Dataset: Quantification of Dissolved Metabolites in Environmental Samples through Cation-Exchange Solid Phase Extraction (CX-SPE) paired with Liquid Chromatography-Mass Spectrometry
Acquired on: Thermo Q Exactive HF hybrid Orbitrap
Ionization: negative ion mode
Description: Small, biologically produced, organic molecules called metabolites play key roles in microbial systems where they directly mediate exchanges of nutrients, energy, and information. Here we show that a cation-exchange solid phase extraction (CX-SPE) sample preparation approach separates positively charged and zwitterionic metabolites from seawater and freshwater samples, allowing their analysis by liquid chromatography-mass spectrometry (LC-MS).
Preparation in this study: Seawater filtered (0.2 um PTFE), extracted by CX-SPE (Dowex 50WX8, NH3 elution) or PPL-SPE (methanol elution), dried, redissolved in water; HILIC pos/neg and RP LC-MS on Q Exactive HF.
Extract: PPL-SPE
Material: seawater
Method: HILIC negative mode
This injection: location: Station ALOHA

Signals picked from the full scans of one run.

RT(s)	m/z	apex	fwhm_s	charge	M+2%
875	150.962	3.7e4	17	-	-
875	370.864	3.6e4	25	-	-
876	61.017	1.4e5	6	-	-
876	330.871	6.3e4	8	-	-
878	224.906	1.4e5	16	-	-
878	111.019	9.8e4	13	-	-
878	201.040	6.2e4	23	-	-
878	100.003	4.4e4	18	-	-
878	118.998	3.8e4	39	-	-
879	94.992	1.2e5	64	-	-
879	264.899	9.0e4	16	-	-
879	287.954	6.8e4	10	-	-
879	125.023	5.0e4	6	-	-
879	110.969	4.6e4	13	-	-
879	72.992	4.3e4	10	-	-
879	315.073	4.1e4	9	-	-
880	125.899	6.7e4	10	-	-
880	212.133	4.7e4	8	-	-
881	210.972	2.3e5	10	-	-
881	260.874	1.2e5	8	-	-
881	262.954	1.1e5	4	-	-
881	299.078	4.1e4	8	-	-
882	138.970	1.8e5	12	-	-
882	191.019	1.3e5	4	-	-
882	243.088	9.3e4	11	-	-
883	61.017	1.9e5	6	-	-
883	138.984	6.6e4	5	-	-
884	141.001	1.2e5	7	-	-
885	238.892	1.9e5	28	-	-
885	61.036	1.2e5	5	-	-
886	205.160	2.8e5	595	-	-
886	216.897	2.5e5	12	-	-
886	198.919	2.1e5	12	-	-
886	227.421	1.5e5	14	-	-
886	337.907	1.4e5	32	-	-
886	152.917	1.2e5	7	-	-
886	175.936	1.2e5	16	-	-
887	336.859	2.8e5	11	-	-
887	314.865	2.3e5	8	-	-
887	81.952	2.2e5	9	-	-
887	198.927	2.0e5	8	-	-
887	470.898	1.7e5	10	-	-
887	180.942	1.1e5	18	-	-
887	128.034	8.1e4	8	-	-
888	215.074	2.2e5	704	-	-
888	100.959	2.2e5	10	-	-
888	528.951	2.0e5	14	-	-
888	292.896	1.9e5	8	-	-
888	114.935	1.6e5	25	-	-
888	227.425	1.5e5	14	-	-
888	157.012	1.2e5	8	-	-
888	136.952	1.2e5	14	-	-
888	214.082	9.3e4	6	-	-
889	232.883	2.9e5	9	-	-
889	214.080	2.1e5	194	-	-
889	406.016	1.8e5	9	-	-
889	217.909	1.4e5	5	-	-
889	88.003	1.0e5	19	-	-
889	120.937	2.5e5	16	-	-
889	134.915	2.5e5	17	-	-
889	97.030	1.6e5	10	-	-
889	218.914	1.6e5	11	-	-
889	506.969	1.4e5	12	-	-
889	61.027	1.3e5	17	-	-
889	194.877	1.0e5	12	-	-
890	89.013	2.2e5	8	-	-
890	184.062	2.2e5	8	-	-
890	116.024	2.2e5	16	-	-
890	198.078	1.9e5	14	-	-
890	174.067	1.5e5	11	-	-
890	196.062	1.3e5	9	-	-
890	176.933	1.3e5	18	-	-
891	156.996	1.3e5	20	-	-
891	96.984	1.2e5	190	-	-
891	141.000	1.1e5	22	-	-
893	156.926	8.0e4	8	-	-
894	123.901	2.2e5	379	-	-
894	61.017	2.0e5	7	-	-
894	69.008	1.7e5	20	-	-
894	97.010	1.5e5	5	-	-
894	199.170	1.2e5	15	-	-
894	143.107	1.0e5	68	-	-
895	249.970	8.1e4	48	-	-
895	61.010	7.6e4	6	-	-
895	63.999	7.4e4	14	-	-
895	125.899	7.1e4	6	-	-
896	132.019	7.2e4	12	-	-
897	87.044	1.4e5	276	-	-
897	76.987	9.9e4	8	-	-
897	227.057	7.1e4	23	-	-
897	179.057	7.0e4	8	-	-
898	214.080	1.6e5	11	-	-
898	138.984	9.1e4	15	-	-
898	218.944	7.1e4	6	-	-
898	346.872	4.8e4	10	-	-
899	253.915	1.1e5	4	-	-
899	254.912	1.1e5	4	-	-
899	456.809	8.3e4	7	-	-
899	330.893	6.5e4	5	-	-
899	200.986	4.2e4	17	-	-
899	112.014	3.8e4	35	-	-
900	121.029	1.3e5	289	-	-
900	191.019	1.2e5	7	-	-
900	273.062	1.1e5	9	-	-
900	149.009	1.1e5	10	-	-
900	231.051	1.0e5	22	-	-
900	348.903	9.7e4	4	-	-
900	315.073	9.6e4	7	-	-
900	245.067	8.6e4	8	-	-
900	383.099	8.6e4	8	-	-
900	329.089	8.3e4	9	-	-
900	288.950	7.6e4	6	-	-
900	345.083	6.7e4	7	-	-
900	217.072	6.6e4	19	-	-
900	210.972	6.5e4	8	-	-
900	369.083	6.3e4	7	-	-
900	270.940	6.2e4	4	-	-
900	61.010	6.0e4	11	-	-
900	399.094	5.9e4	7	-	-
900	385.078	5.3e4	7	-	-
900	289.057	5.0e4	6	-	-
900	206.943	5.0e4	7	-	-
900	261.062	4.8e4	11	-	-
900	359.099	4.7e4	5	-	-
900	271.926	4.3e4	4	-	-
900	140.071	4.3e4	14	-	-
900	327.073	4.1e4	9	-	-
900	257.067	4.0e4	10	-	-
900	342.084	3.9e4	13	-	-
900	78.973	3.6e4	12	-	-
901	139.006	1.1e5	64	-	-
901	170.996	8.4e4	25	-	-
901	287.078	7.7e4	9	-	-
901	61.036	7.1e4	15	-	-
901	303.073	7.1e4	7	-	-
901	271.047	6.1e4	7	-	-
901	576.759	5.8e4	5	-	-
901	238.109	5.6e4	56	-	-
901	231.088	5.0e4	7	-	-
901	343.068	4.6e4	8	-	-
901	239.140	4.1e4	19	-	-
902	158.934	2.6e5	50	-	-
902	133.013	1.4e5	28	-	-
902	358.841	9.2e4	6	-	-
902	285.062	6.0e4	8	-	-
902	380.823	5.2e4	7	-	-
902	148.112	3.8e4	15	-	-
902	317.089	3.7e4	12	-	-
903	260.874	1.3e5	11	-	-
903	300.866	6.0e4	17	-	-
903	229.072	6.0e4	14	-	-
903	402.806	4.2e4	7	-	-
904	237.125	9.0e4	120	-	-
904	366.838	3.9e4	15	-	-
905	126.904	9.2e4	78	-	-
905	242.176	4.7e4	29	-	-
905	226.109	3.7e4	32	-	-
905	235.122	3.7e4	19	-	-
909	224.906	1.7e5	50	-	-
909	210.932	7.7e4	26	-	-
909	61.005	3.8e4	8	-	-
910	208.934	1.6e5	54	-	-
910	235.954	5.8e4	32	-	-
911	203.056	1.4e5	20	-	-
911	264.899	1.2e5	42	-	-
912	189.040	1.2e5	12	-	-
912	132.867	6.3e4	62	-	-
912	61.027	6.3e4	16	-	-
912	171.030	4.0e4	12	-	-
913	78.966	1.2e5	285	-	-
913	141.000	1.0e5	49	-	-
914	138.030	8.9e4	19	-	-
914	160.062	8.0e4	17	-	-
914	205.073	6.2e4	13	-	-
915	173.957	1.3e5	76	1	-
915	167.057	1.3e5	399	-	-
915	330.871	6.5e4	48	-	-
915	286.913	5.6e4	38	-	-
915	339.201	3.7e4	13	-	-
916	232.925	1.3e5	58	-	-
916	157.011	6.1e4	13	-	-
917	61.003	7.6e4	22	-	-
918	61.006	4.1e4	16	-	-
921	61.017	1.9e5	5	-	-
921	114.935	9.7e4	37	-	-
921	212.133	4.8e4	38	-	-
922	174.954	8.6e4	75	-	-
923	134.864	4.8e4	33	-	-
924	117.020	6.2e4	10	-	-
924	61.027	5.9e4	33	-	-
927	215.056	5.7e4	45	-	-
927	146.024	5.1e4	119	-	-
927	188.083	3.7e4	17	-	-
928	169.098	9.6e4	231	-	-
928	155.946	6.7e4	39	-	-
928	157.011	6.0e4	18	-	-
929	61.998	5.9e4	26	-	-
930	137.071	3.8e4	69	-	-
932	189.040	1.8e5	12	-	-
933	173.009	5.6e4	18	-	-
